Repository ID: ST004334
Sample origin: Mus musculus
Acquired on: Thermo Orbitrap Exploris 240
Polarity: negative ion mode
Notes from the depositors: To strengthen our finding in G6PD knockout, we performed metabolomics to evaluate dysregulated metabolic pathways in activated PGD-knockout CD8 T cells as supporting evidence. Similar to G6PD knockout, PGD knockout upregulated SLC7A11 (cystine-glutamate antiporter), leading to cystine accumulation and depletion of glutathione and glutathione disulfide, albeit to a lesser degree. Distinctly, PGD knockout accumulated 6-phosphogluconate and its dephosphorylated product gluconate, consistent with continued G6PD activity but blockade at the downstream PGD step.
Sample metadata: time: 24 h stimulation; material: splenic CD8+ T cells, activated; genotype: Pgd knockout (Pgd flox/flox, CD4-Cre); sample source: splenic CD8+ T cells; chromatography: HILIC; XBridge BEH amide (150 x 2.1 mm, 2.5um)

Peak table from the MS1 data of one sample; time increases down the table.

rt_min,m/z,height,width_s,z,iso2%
3.95,165.056,1.6e5,6,-,-
3.95,278.995,1.6e5,5,-,-
3.95,185.082,1.5e5,5,-,-
3.95,227.691,1.5e5,4,-,-
3.95,236.075,1.4e5,5,-,-
3.95,370.107,1.4e5,5,-,-
3.95,482.175,1.3e5,4,-,-
3.95,209.155,1.2e5,4,-,-
3.95,311.223,1.1e5,4,-,-
3.95,185.045,9.4e4,5,-,-
3.95,229.051,9.1e4,3,-,-
3.95,365.099,8.9e4,4,-,-
3.95,242.547,8.3e4,5,-,-
3.95,227.165,8.0e4,4,-,-
3.95,349.085,7.9e4,4,-,-
3.95,141.092,7.5e4,4,-,-
3.95,192.049,7.4e4,5,-,-
3.95,361.237,7.1e4,4,-,-
3.95,190.051,7.1e4,5,-,-
3.95,178.047,7.0e4,7,-,-
3.95,227.129,7.0e4,5,-,-
3.95,280.992,6.6e4,5,-,-
3.95,337.238,6.6e4,4,-,-
3.95,216.106,6.5e4,3,-,-
3.95,172.040,6.5e4,4,-,-
3.95,359.221,6.2e4,3,-,-
3.95,283.192,6.2e4,4,-,-
3.95,319.228,6.1e4,5,-,-
3.95,287.086,5.7e4,4,-,-
3.95,255.631,5.7e4,4,-,-
3.95,211.134,5.7e4,5,-,-
3.95,153.056,5.7e4,4,-,-
3.95,195.079,5.7e4,4,-,-
3.95,518.152,5.4e4,4,-,-
3.95,215.092,5.3e4,5,-,-
3.95,321.092,4.9e4,5,-,-
3.95,257.212,4.8e4,4,-,-
3.95,163.040,4.7e4,4,-,-
3.95,166.016,4.6e4,44,-,-
3.95,242.030,4.4e4,6,-,-
3.95,295.228,4.4e4,4,-,-
3.95,169.123,4.4e4,4,-,-
3.95,155.071,4.3e4,5,-,-
3.95,359.082,3.8e4,4,-,-
3.95,172.044,3.8e4,6,-,-
3.95,183.139,3.7e4,4,-,-
3.95,187.061,3.7e4,18,-,-
3.95,199.061,3.5e4,5,-,-
3.97,615.232,7.2e5,3,1,-
3.97,204.067,6.4e5,4,-,-
3.97,766.540,5.9e5,4,1,-
3.97,117.056,5.8e5,4,-,-
3.97,267.091,5.0e5,4,-,-
3.97,277.007,4.8e5,5,-,-
3.97,233.093,4.3e5,4,-,-
3.97,202.079,4.0e5,4,1,-
3.97,764.525,3.8e5,4,1,-
3.97,200.075,3.4e5,4,1,-
3.97,279.004,3.3e5,5,-,-
3.97,131.071,3.2e5,4,-,-
3.97,722.514,3.1e5,4,1,-
3.97,230.138,2.3e5,4,-,-
3.97,171.103,2.2e5,4,-,-
3.97,365.069,2.0e5,16,1,35
3.97,748.530,2.0e5,4,1,-
3.97,746.514,2.0e5,3,1,-
3.97,323.107,1.9e5,5,-,-
3.97,641.211,1.9e5,4,1,-
3.97,76.779,1.9e5,3,-,-
3.97,347.080,1.8e5,5,-,-
3.97,750.545,1.7e5,4,1,-
3.97,91.055,1.7e5,3,-,-
3.97,320.102,1.7e5,5,2,-
3.97,185.118,1.6e5,4,-,-
3.97,790.541,1.5e5,3,-,-
3.97,116.080,1.5e5,3,-,-
3.97,187.098,1.5e5,4,-,-
3.97,215.015,1.4e5,4,-,-
3.97,194.046,1.4e5,4,-,-
3.97,199.134,1.4e5,5,-,-
3.97,313.239,1.3e5,4,-,-
3.97,173.118,1.3e5,5,-,-
3.97,788.524,1.2e5,4,-,-
3.97,305.097,1.1e5,4,-,-
3.97,201.113,1.1e5,4,-,-
3.97,315.254,1.1e5,4,-,-
3.97,353.232,9.9e4,4,-,-
3.97,285.207,9.5e4,4,-,-
3.97,377.232,9.5e4,4,-,-
3.97,187.134,9.2e4,5,-,-
3.97,159.103,8.8e4,4,-,-
3.97,667.191,8.8e4,5,1,-
3.97,266.074,8.2e4,3,-,-
3.97,213.077,8.1e4,4,-,-
3.97,145.087,8.1e4,4,-,-
3.97,259.119,8.0e4,5,-,-
3.97,243.197,8.0e4,3,-,-
3.97,217.042,7.9e4,4,-,-
3.97,127.076,7.9e4,4,-,-
3.97,243.124,6.9e4,5,-,-
3.97,329.191,6.7e4,3,-,-
3.97,157.992,6.7e4,4,-,-
3.97,215.165,6.6e4,4,-,-
3.97,171.066,6.3e4,4,-,-
3.97,774.545,6.1e4,4,-,-
3.97,703.167,5.8e4,4,-,-
3.97,740.526,5.8e4,4,-,-
3.97,273.124,5.8e4,3,-,-
3.97,209.045,5.5e4,3,-,-
3.97,173.082,5.3e4,5,-,-
3.97,742.541,5.3e4,4,-,-
3.97,217.012,5.1e4,3,-,-
3.97,281.001,4.9e4,4,-,-
3.97,209.093,4.9e4,4,-,-
3.97,215.129,4.8e4,4,-,-
3.97,345.073,4.7e4,4,-,-
3.97,229.144,4.6e4,4,-,-
3.97,345.070,4.6e4,4,-,-
3.97,76.778,4.4e4,4,-,-
3.97,243.046,4.4e4,5,-,-
3.97,236.093,4.4e4,3,-,-
3.97,170.082,4.4e4,6,-,-
3.97,85.773,4.2e4,4,-,-
3.97,183.102,4.2e4,4,-,-
3.97,283.119,4.1e4,5,-,-
3.97,159.065,4.0e4,17,-,-
3.97,351.110,3.9e4,3,-,-
3.97,247.120,3.9e4,3,-,-
3.97,147.045,3.8e4,4,-,-
3.97,86.025,3.8e4,16,-,-
3.97,151.040,3.6e4,6,-,-
3.97,177.023,3.5e4,5,-,-
3.97,169.087,3.5e4,6,-,-
3.97,205.054,3.5e4,4,-,-
3.97,211.098,3.5e4,4,-,-
3.97,433.331,3.4e4,4,-,-
3.97,83.025,3.4e4,8,-,-
3.97,239.129,3.3e4,5,-,-
3.97,145.051,3.2e4,8,-,-
3.98,738.509,2.9e5,4,1,-
3.98,842.555,2.7e5,4,1,-
3.98,816.532,2.2e5,4,1,-
3.98,762.509,2.1e5,4,1,-
3.98,98.025,1.8e5,3,-,-
3.98,844.566,1.7e5,4,1,-
3.98,160.044,1.7e5,4,-,-
3.98,95.025,1.6e5,4,-,-
3.98,870.588,1.5e5,4,-,-
3.98,176.039,6.6e4,37,-,-
3.98,716.525,6.5e4,4,-,-
3.98,74.025,6.5e4,4,-,-
3.98,242.176,6.2e4,4,-,-
3.98,846.587,5.3e4,5,-,-
3.98,714.509,4.4e4,4,-,-
4.00,72.943,6.7e5,3,-,-
4.00,195.976,2.0e5,6,-,-
4.00,193.979,1.5e5,6,-,-
4.00,333.111,1.5e5,6,1,31
4.00,297.135,1.2e5,6,-,-
4.00,197.973,9.8e4,5,-,-
4.02,140.976,4.4e5,6,-,-
4.02,144.970,1.5e5,5,-,-
4.02,125.946,1.2e5,5,-,-
4.02,108.920,5.9e4,5,-,-
4.02,106.923,4.9e4,5,-,-
4.02,357.154,4.5e4,6,-,-
4.03,127.897,3.3e5,19,-,-
4.05,178.051,4.2e5,7,-,-
4.07,134.895,2.6e5,61,-,-
4.07,794.549,1.9e5,8,1,30
4.07,766.518,1.3e5,7,1,19
4.07,820.572,1.2e5,7,1,21
4.07,792.537,9.7e4,9,1,-
4.07,818.592,5.6e4,7,1,-
4.07,790.561,3.7e4,7,-,-
4.08,138.860,4.2e4,161,-,-
4.10,740.501,6.7e4,8,1,37
4.10,179.038,4.3e4,85,-,-
4.10,74.962,3.8e4,16,-,-
4.12,121.041,3.7e5,7,1,-
4.12,768.533,8.0e4,8,1,28
4.12,834.530,5.3e4,7,1,-
4.12,885.551,4.7e4,6,1,-
4.12,810.530,4.3e4,6,1,-
4.14,89.024,7.2e5,10,-,-
4.14,178.051,4.8e5,4,-,-
4.14,155.002,1.1e5,164,-,-
4.15,101.061,6.2e5,12,-,-
4.15,279.081,4.3e5,11,1,4
4.15,167.837,3.4e5,16,-,-
4.15,315.058,1.5e5,11,1,36
4.17,169.834,4.7e5,15,-,-
4.17,228.043,5.6e4,19,-,-
4.17,242.176,5.3e4,10,-,-
4.21,92.928,7.7e5,14,-,-
4.21,178.051,6.6e5,6,1,-
4.21,136.863,3.5e5,18,-,-
4.23,94.925,6.1e5,20,-,-
4.23,89.970,2.1e5,12,-,-
4.23,526.165,1.2e5,22,1,-
